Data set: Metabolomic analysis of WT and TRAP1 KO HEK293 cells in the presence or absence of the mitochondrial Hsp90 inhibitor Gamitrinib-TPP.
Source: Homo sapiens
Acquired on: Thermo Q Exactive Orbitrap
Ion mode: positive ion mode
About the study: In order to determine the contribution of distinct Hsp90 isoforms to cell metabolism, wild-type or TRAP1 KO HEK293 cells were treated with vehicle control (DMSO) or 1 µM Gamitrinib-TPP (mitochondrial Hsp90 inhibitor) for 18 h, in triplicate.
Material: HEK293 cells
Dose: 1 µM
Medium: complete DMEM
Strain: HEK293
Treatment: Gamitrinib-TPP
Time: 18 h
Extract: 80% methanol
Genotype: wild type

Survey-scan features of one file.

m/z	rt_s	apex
245.926	1096	1.5e4
368.906	1096	1.5e4
389.977	1100	2.0e4
377.926	1102	2.2e4
116.143	1102	1.8e4
114.096	1102	1.7e4
402.875	1103	2.5e4
355.945	1103	2.0e4
169.097	1103	1.7e4
180.159	1104	7.8e4
346.982	1104	6.7e4
456.858	1104	2.4e4
414.877	1105	2.8e4
239.027	1107	2.2e4
432.888	1108	4.9e4
324.899	1108	2.4e4
444.894	1108	1.7e4
331.944	1111	3.0e4
168.123	1112	3.1e4
427.932	1112	2.1e4
185.059	1112	1.5e4
447.925	1115	1.7e4
75.100	1115	1.5e4
393.298	1116	5.0e4
136.089	1116	3.2e4
143.107	1116	1.6e4
228.064	1119	2.2e4
430.899	1119	1.5e4
442.869	1119	1.5e4
245.071	1120	3.3e4
468.854	1120	2.0e4
250.051	1120	1.5e4
159.065	1123	2.6e4
304.899	1123	1.9e4
338.884	1124	2.0e4
234.134	1124	1.6e4
180.045	1125	1.4e4
236.113	1127	7.4e4
222.001	1127	6.4e4
278.903	1127	4.4e4
